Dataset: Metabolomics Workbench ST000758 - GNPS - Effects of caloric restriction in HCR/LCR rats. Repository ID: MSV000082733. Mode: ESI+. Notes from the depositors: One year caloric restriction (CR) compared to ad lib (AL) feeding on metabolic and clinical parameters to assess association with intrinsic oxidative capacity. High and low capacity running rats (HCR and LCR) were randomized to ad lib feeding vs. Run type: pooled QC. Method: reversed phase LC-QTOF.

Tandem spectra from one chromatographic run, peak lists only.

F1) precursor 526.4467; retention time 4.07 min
[71.0839(1)  88.0768(1)  88.1134(48)  89.0621(2)  133.0907(2)  136.0619(3)  177.1129(3)  327.2029(19)  375.3652(2)  473.4350(5)  491.4353(4)  509.4026(6)  526.4396(100)]

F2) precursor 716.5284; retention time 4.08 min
[113.1406(1)  133.0642(4)  149.0238(9)  167.0358(2)  177.0883(18)  184.0880(1)  221.1381(1)  261.1473(2)  279.1539(1)  326.0960(1)  326.1954(1)  326.2949(1)  326.3413(22)  391.2845(28)  503.2874(2)  596.4268(1)  614.1755(1)  699.3393(1)  699.3863(4)  714.2354(2)  716.5276(100)]

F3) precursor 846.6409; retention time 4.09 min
[149.0237(19)  167.0363(4)  184.0685(12)  184.0810(4)  279.1572(6)  333.3169(13)  351.3243(34)  355.2407(3)  361.3101(6)  377.3325(5)  379.3191(9)  381.7015(5)  391.2828(61)  421.3384(4)  439.3424(100)  456.3408(4)  456.3672(80)  456.4294(5)  742.3992(4)  808.5089(3)  828.5505(62)  828.5952(10)]

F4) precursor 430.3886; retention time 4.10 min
[88.1130(1)  98.0960(1)  156.1385(4)  174.1484(10)  297.2781(16)  412.3787(1)  413.2960(1)  430.3858(100)]

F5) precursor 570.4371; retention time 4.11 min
[89.0595(1)  133.0640(5)  133.0853(1)  141.1272(1)  167.1474(1)  177.0908(55)  237.2192(1)  245.2260(1)  263.2409(2)  281.2424(2)  349.3488(1)  371.2097(14)  471.4492(1)  475.0107(1)  489.4677(10)  499.4564(1)  507.4711(1)  517.4613(10)  535.4698(12)  553.4081(1)  553.4789(11)  570.4330(100)]

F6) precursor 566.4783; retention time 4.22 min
[88.1131(26)  147.1148(1)  149.0242(1)  161.1323(2)  215.1812(1)  219.1726(1)  243.2095(1)  259.2429(1)  287.2685(1)  369.3509(66)  391.2876(1)  419.3496(1)  479.3720(5)  513.4252(1)  531.4416(2)  548.3738(5)  549.4471(1)  566.4774(100)]

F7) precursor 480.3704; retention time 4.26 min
[88.1130(100)  89.1161(34)  127.0767(7)  151.0752(8)  153.0549(16)  154.0558(6)  207.0336(7)  223.0627(23)  280.1983(5)  281.0487(23)  293.2091(7)  294.2126(6)  297.0820(15)  299.0635(8)  322.2418(6)  371.1053(6)  392.3249(9)  420.3534(58)  445.3573(13)  462.3675(32)  463.1350(8)  463.3774(49)]

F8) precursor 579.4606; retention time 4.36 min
[125.0965(1)  263.2437(1)  387.3891(1)  414.9962(3)  445.3858(1)  446.3871(1)  458.9765(1)  459.2796(2)  497.4579(1)  525.4530(1)  525.4639(2)  526.4693(1)  543.4756(9)  544.4868(2)  561.4909(11)  562.4639(1)  562.4882(14)  562.5363(1)  577.6027(1)  579.4600(100)]

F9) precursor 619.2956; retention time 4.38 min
[117.0088(2)  228.2708(1)  279.1622(1)  321.2380(4)  361.1520(1)  438.8931(1)  538.8619(1)  559.3245(5)  563.2116(2)  563.2376(4)  589.2841(16)  602.3027(2)  619.2944(100)]

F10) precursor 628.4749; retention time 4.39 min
[119.0888(2)  133.0656(2)  177.0906(27)  207.0359(2)  223.0621(6)  266.9971(4)  281.0488(4)  285.0046(2)  297.0811(2)  341.0151(3)  355.0672(14)  371.1001(16)  415.2325(8)  415.2620(2)  429.0861(3)  445.1172(4)  453.3580(3)  485.3469(2)  611.4262(20)  611.4755(4)  626.4523(2)  628.4762(100)]

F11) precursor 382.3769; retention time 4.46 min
[59.0619(73)  88.1134(7)  127.1133(6)  149.0249(15)  172.9416(8)  219.0712(8)  235.9387(6)  277.9566(7)  322.2103(8)  323.1825(7)  324.3258(12)  347.1801(10)  347.2151(7)  347.2875(21)  364.2466(8)  364.3527(8)  365.2077(7)  365.2500(7)  365.2793(9)  365.2942(9)  365.3418(24)  382.3757(100)]

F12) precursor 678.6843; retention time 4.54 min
[111.1112(2)  150.1383(1)  151.1424(1)  226.2157(2)  283.2806(1)  303.3058(1)  304.3091(6)  305.3121(3)  306.3151(2)  321.3138(4)  322.3194(7)  323.3199(13)  324.3244(6)  338.3401(33)  339.3447(81)  340.3480(80)  341.0915(11)  341.2721(1)  341.3495(30)  618.1663(1)  676.5335(1)  678.6829(100)]

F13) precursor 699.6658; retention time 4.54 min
[360.1833(6)  360.3227(53)  361.3261(100)  362.3298(57)  535.2707(2)  553.3051(3)  699.6594(37)]

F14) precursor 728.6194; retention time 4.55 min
[113.1327(4)  149.0233(32)  167.0335(10)  261.1480(5)  279.1588(12)  391.2839(100)  728.6191(3)]

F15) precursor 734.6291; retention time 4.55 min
[59.0626(3)  149.0245(1)  155.0303(2)  173.0420(6)  184.0750(1)  285.1683(13)  303.1775(1)  327.0769(6)  379.2104(1)  379.2982(1)  396.2916(3)  396.3958(9)  397.2928(100)  397.3938(13)  397.4172(4)  415.3011(35)  717.5079(3)  734.6288(66)]

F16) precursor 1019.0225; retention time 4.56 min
[343.3490(4)  344.3503(100)  680.6855(2)  681.6837(82)  1019.0176(17)]

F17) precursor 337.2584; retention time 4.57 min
[95.0852(27)  157.0157(35)  172.9440(12)  216.9462(41)  217.0387(27)  256.9698(30)  320.2672(100)]

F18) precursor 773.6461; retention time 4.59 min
[184.0720(5)  376.2886(8)  391.2803(1)  394.3013(6)  419.3214(2)  434.9249(2)  435.3503(1)  435.3999(6)  436.3095(100)  436.4068(7)  454.3203(3)  711.4811(1)  773.6436(71)]

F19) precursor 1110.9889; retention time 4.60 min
[360.3249(3)  376.2869(4)  394.3017(1)  435.3990(4)  436.3099(84)  436.4061(4)  454.3138(3)  638.1718(2)  639.1642(9)  720.3940(1)  720.4054(1)  772.5046(2)  773.4987(3)  773.6411(100)  773.6865(6)  773.7221(1)  773.7472(2)  1048.8042(3)  1110.9795(61)]

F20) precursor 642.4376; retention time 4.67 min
[105.0703(3)  111.0428(1)  119.0861(14)  129.0580(2)  135.0758(2)  151.1458(2)  239.2346(11)  336.1872(1)  337.1895(2)  357.2826(2)  369.2317(1)  385.2966(26)  457.1299(1)  487.3416(20)  505.3206(1)  505.3542(39)  512.1998(1)  624.3054(2)  624.3882(1)  625.3264(18)  625.4074(100)  642.4362(58)]

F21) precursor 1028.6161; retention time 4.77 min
[335.1762(1)  391.2856(2)  509.1863(5)  565.2451(7)  621.3096(100)  638.3356(36)  1028.6128(11)]

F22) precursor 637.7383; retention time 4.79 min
[213.1635(1)  215.1425(2)  223.0521(7)  241.0614(1)  241.1947(1)  243.1734(1)  271.2057(6)  279.1145(8)  297.1246(1)  335.1775(11)  397.0592(3)  433.1521(2)  453.1230(14)  509.1849(40)  565.2478(35)  619.3199(1)  621.3085(100)]

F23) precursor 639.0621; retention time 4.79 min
[215.1427(3)  216.1466(2)  223.0517(7)  224.0547(3)  271.2056(6)  272.2087(6)  279.1146(8)  280.1182(6)  335.1770(9)  336.1813(9)  397.0594(3)  398.0627(2)  453.1219(10)  454.1256(11)  509.1847(26)  510.1877(30)  565.2476(14)  566.2499(35)  620.3180(3)  621.3088(23)  622.3112(100)  623.9451(3)]

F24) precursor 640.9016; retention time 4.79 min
[223.0510(3)  224.0547(3)  272.2086(2)  279.1141(2)  280.1164(3)  281.1207(2)  335.1773(2)  336.1801(3)  337.1831(3)  453.1210(2)  454.1260(4)  455.1280(5)  509.1842(2)  510.1869(12)  511.1903(23)  512.1932(5)  566.2495(5)  567.2536(19)  568.2554(5)  622.3113(3)  623.3154(100)  624.3196(36)]

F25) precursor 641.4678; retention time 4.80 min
[223.0506(1)  224.0551(1)  272.2074(1)  280.1168(2)  281.1199(1)  336.1806(2)  337.1826(2)  338.1866(1)  454.1240(1)  455.1279(4)  456.1294(3)  510.1863(3)  511.1893(11)  512.1929(16)  567.2525(5)  568.2548(15)  623.3135(4)  624.3177(100)]

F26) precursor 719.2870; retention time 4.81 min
[124.9985(2)  184.0721(100)  325.0869(2)  367.1021(3)  385.1064(2)  463.3239(3)  465.3444(10)  642.4775(2)  659.2335(2)  659.2595(3)  677.2746(3)  683.5536(2)  689.4156(2)  701.5504(8)  701.5768(2)  716.9706(2)  717.2707(3)]

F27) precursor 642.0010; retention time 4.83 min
[223.0526(2)  224.0563(2)  225.0605(2)  272.2069(2)  273.2120(2)  280.1194(2)  281.1203(2)  336.1814(2)  337.1820(3)  338.1870(2)  455.1252(3)  456.1334(5)  457.1284(2)  511.1879(8)  512.1926(18)  513.1959(14)  567.2509(3)  568.2539(12)  569.2585(15)  623.3318(1)  624.3185(50)  625.3193(100)]

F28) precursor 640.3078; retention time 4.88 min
[223.0511(1)  224.0555(1)  272.2080(1)  279.1143(1)  280.1180(1)  335.1767(1)  336.1803(2)  337.1834(2)  453.1204(1)  454.1263(2)  455.1283(3)  509.1844(2)  510.1876(8)  511.1900(15)  566.2490(4)  567.2512(14)  622.3117(4)  623.3157(100)]

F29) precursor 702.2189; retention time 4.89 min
[184.0730(87)  185.0745(3)  207.0301(3)  223.0657(9)  225.0439(3)  267.0030(5)  281.0523(12)  285.0095(3)  297.0818(9)  299.0593(4)  315.0905(5)  341.0187(21)  355.0695(55)  359.0308(2)  371.1034(50)  429.0884(39)  445.1183(34)  643.2869(14)  644.2972(45)  667.1812(12)  685.1945(2)  702.2110(100)]

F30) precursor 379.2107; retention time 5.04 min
[71.0857(9)  137.1333(4)  149.0211(25)  154.9284(2)  172.9391(10)  214.9531(100)  232.9689(11)  249.0727(9)  256.8800(3)  256.9646(26)  258.9377(4)  258.9482(9)  258.9682(12)  274.9793(3)  275.0074(32)  276.9726(14)  319.0267(23)  337.0023(14)]

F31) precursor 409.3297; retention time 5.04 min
[57.0712(3)  71.0864(4)  72.0930(1)  113.1329(3)  114.1351(1)  122.0300(2)  149.0231(100)  150.0257(44)  151.0654(1)  165.0901(3)  167.0349(15)  168.0368(8)  237.1593(1)  262.1525(6)  275.2063(1)  279.1598(5)  280.1648(12)  379.2513(2)  391.3339(2)  392.2874(67)  392.3564(2)  409.3314(17)]

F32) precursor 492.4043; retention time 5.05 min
[59.0628(1)  60.0811(3)  88.1141(1)  100.1148(2)  101.1141(3)  102.1285(100)  251.0500(6)  307.1122(14)  363.1736(31)  419.2363(30)  475.3005(49)  492.3994(44)]

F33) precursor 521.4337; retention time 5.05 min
[59.0618(27)  88.1122(1)  89.1146(2)  95.0864(1)  102.1308(3)  147.0204(2)  165.0393(4)  361.0835(6)  417.1607(19)  417.1809(8)  445.3722(5)  521.4310(100)]

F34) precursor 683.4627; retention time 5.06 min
[59.0640(4)  59.0734(2)  413.2632(3)  500.4671(6)  500.4901(3)  623.2891(2)  623.3190(3)  623.3349(5)  623.4780(9)  624.4703(9)  624.4976(5)  624.5247(3)  683.4592(100)]

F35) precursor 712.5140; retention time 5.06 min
[59.0621(5)  88.1170(14)  712.5115(100)]

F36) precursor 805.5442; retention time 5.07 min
[184.0748(12)  186.0741(9)  219.1757(17)  334.1767(29)  352.1866(37)  413.2619(15)  414.2669(25)  552.3437(16)  570.3500(16)  672.4642(8)  676.3751(8)  732.4525(11)  770.4833(38)  770.5123(71)  771.2036(13)  774.4660(11)  786.6107(9)  787.5879(77)  788.4921(31)  788.5197(100)  788.5548(17)  805.5549(68)]

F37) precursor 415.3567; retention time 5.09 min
[85.0681(4)  88.1127(5)  95.0808(3)  123.0856(2)  151.0750(42)  177.0916(13)  191.1063(22)  205.1255(13)  219.1372(12)  239.2341(3)  303.0845(14)  341.2990(24)  355.3765(2)  357.2469(13)  397.3796(2)  415.3552(100)]

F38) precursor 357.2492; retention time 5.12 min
[86.1000(3)  104.1068(5)  118.9196(12)  136.9349(4)  162.9459(32)  180.9627(10)  184.0755(2)  222.0165(4)  236.2351(3)  236.2418(5)  239.1445(6)  240.0280(5)  240.0407(6)  256.9681(3)  264.2682(16)  316.3058(3)  340.3568(10)  344.2226(2)  348.2459(29)  348.4079(3)  348.7426(3)  357.2497(100)]

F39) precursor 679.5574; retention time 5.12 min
[59.0634(10)  125.0001(1)  184.0715(24)  185.0757(10)  186.0771(14)  187.0810(3)  188.0790(2)  622.4799(2)  623.4758(3)  623.5217(2)  661.5383(2)  675.5653(1)  676.5361(2)  676.5779(5)  679.5529(100)]

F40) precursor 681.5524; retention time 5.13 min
[433.1616(1)  468.4830(2)  474.4734(1)  492.4611(1)  492.4843(1)  498.4866(14)  516.5020(1)  621.3139(1)  622.4782(28)  622.5116(1)  664.4492(1)  679.3684(1)  681.5493(100)]

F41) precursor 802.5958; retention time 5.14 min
[184.0724(21)  784.5836(100)  802.5931(61)]

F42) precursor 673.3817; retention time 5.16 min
[124.9981(2)  184.0748(31)  673.3741(100)]

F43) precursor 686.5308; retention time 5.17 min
[86.1006(3)  184.0698(42)  343.0290(2)  391.2940(16)  474.4598(12)  492.4832(7)  514.4644(38)  535.3609(3)  638.4505(49)  656.9975(8)  675.5201(30)  675.5427(100)  675.5762(13)  686.5353(88)]

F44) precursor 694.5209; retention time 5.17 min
[86.0992(1)  253.2506(1)  280.2709(1)  346.0089(1)  407.2541(1)  448.7816(2)  474.4675(6)  492.4812(7)  579.5325(26)  624.4058(1)  628.3938(1)  634.1776(1)  654.4142(1)  654.4368(2)  664.9770(7)  692.3038(3)  694.5137(100)]

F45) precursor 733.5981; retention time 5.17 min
[124.9979(1)  184.0733(30)  414.2968(2)  657.5322(2)  675.5424(100)  731.2269(1)  733.5876(40)]

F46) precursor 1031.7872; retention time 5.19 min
[104.1094(1)  448.7839(1)  492.4678(1)  605.5065(1)  621.3069(4)  622.3373(2)  624.2964(1)  624.3229(3)  638.4390(2)  640.3503(1)  664.9887(2)  676.5579(1)  694.5192(10)  695.0248(2)  697.5076(2)  697.5408(3)  698.4999(1)  698.5204(2)  837.4891(7)  873.4403(1)  971.4357(1)  1031.7825(100)]

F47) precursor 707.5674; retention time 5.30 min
[184.0726(1)  280.2638(1)  492.4768(1)  494.4898(3)  500.4853(2)  518.4923(2)  524.5016(19)  648.4906(29)  707.5667(100)]

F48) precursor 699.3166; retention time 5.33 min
[86.0968(5)  184.0725(29)  420.2350(10)  494.4843(15)  514.4784(11)  516.4770(100)  640.4554(63)  640.4849(46)  657.1749(4)  682.3974(55)  697.5117(22)]

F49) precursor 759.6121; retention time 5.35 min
[184.0732(17)  699.5328(2)  701.5543(100)  759.6060(13)]

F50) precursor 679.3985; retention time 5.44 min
[59.0622(5)  184.0725(8)  185.0763(2)  186.0776(1)  340.3569(10)  621.3427(4)  679.3915(100)]

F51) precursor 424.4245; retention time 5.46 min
[59.0626(25)  86.0991(4)  89.0621(3)  121.0982(2)  149.0192(3)  162.9473(11)  180.9635(5)  239.1390(3)  239.1488(13)  250.2569(7)  355.2467(28)  356.1220(3)  364.2584(100)  365.0478(4)  365.2636(2)  373.2578(9)  389.2639(5)  394.2951(2)  407.2837(5)  407.3449(5)  418.2125(3)  424.4247(23)]

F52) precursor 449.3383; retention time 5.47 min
[57.0714(1)  59.0628(60)  59.0843(2)  71.0858(4)  85.1065(1)  149.0244(3)  150.0237(2)  165.0902(2)  431.3784(10)  431.3902(8)  432.3555(8)  432.3883(4)  449.3384(100)]

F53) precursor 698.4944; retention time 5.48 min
[119.0842(87)  594.1750(11)  638.1794(33)  638.5011(22)  639.5072(22)  653.4357(100)  656.1717(78)  689.5765(46)]

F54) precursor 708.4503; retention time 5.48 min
[88.1118(17)  184.0710(21)  280.2730(17)  281.1267(7)  433.1547(6)  488.4774(100)  506.4758(10)  506.5178(13)  621.3566(15)  638.4297(7)  649.4823(15)  649.5147(19)  650.4070(15)  678.9874(55)  679.0036(12)  683.4858(15)  689.5487(12)  691.3660(12)  708.4471(63)]

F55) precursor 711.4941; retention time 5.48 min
[59.0633(2)  528.4730(55)  652.4670(100)  709.2565(3)]

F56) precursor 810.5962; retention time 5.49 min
[184.0731(16)  339.2915(2)  419.3548(1)  445.2311(2)  470.3732(1)  471.3695(1)  525.2438(3)  587.4279(2)  621.4885(1)  625.4993(4)  625.5195(16)  627.4915(5)  651.5342(2)  712.5512(5)  727.4996(2)  751.4023(2)  751.4912(2)  779.5220(6)  792.5300(1)  792.5909(43)  793.2457(2)  810.5919(100)]

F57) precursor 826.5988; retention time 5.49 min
[184.0730(21)  643.4661(15)  766.4902(2)  767.4598(12)  806.0015(2)  808.5828(100)  823.8716(1)]

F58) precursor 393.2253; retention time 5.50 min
[57.0715(4)  57.0818(2)  71.0876(4)  72.0916(1)  114.1357(1)  149.0234(100)  150.0262(72)  151.0289(38)  167.0323(16)  168.0344(7)  169.0348(6)  212.9214(1)  263.1591(3)  272.9587(1)  279.1624(5)  280.1773(5)  281.1653(9)  364.2609(6)]

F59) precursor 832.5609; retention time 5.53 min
[184.0723(51)  185.0749(5)  429.3718(14)  621.5085(5)  645.4607(5)  646.4336(4)  647.4536(10)  649.5291(7)  674.4342(4)  676.4479(4)  686.4879(4)  687.4814(6)  687.5015(4)  713.4827(14)  727.5109(7)  731.5383(4)  731.5663(5)  772.5757(14)  773.4962(13)  774.5650(100)  804.5441(14)  815.4478(30)]

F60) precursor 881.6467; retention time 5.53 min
[184.0750(2)  491.4336(1)  539.5179(1)  556.2719(1)  556.5283(1)  557.5392(2)  602.5200(2)  603.5094(1)  603.5372(1)  604.5321(2)  652.4647(1)  698.5823(15)  780.5421(2)  780.5672(5)  819.4952(1)  821.5265(4)  822.5727(29)  823.5811(1)  837.5277(1)  863.6204(1)  864.5649(2)  881.6459(100)]

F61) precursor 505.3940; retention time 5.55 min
[59.0626(40)  408.3317(5)  470.3694(3)  505.3941(100)]

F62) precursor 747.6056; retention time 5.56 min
[184.0732(38)  184.1087(1)  301.0761(1)  491.3635(1)  689.5562(31)  729.5958(3)  730.5519(1)  741.5413(1)  745.1777(1)  745.2297(1)  747.5984(100)]

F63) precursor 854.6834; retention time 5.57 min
[113.1339(2)  149.0249(12)  167.0332(6)  184.0732(4)  261.1481(3)  279.1591(7)  391.2837(100)  408.3112(3)  429.3729(23)  447.3468(14)  447.3805(2)  464.4094(2)  577.5185(4)  755.5444(2)  794.4893(2)  794.5172(1)  810.5027(8)  836.6132(12)  837.6548(1)]
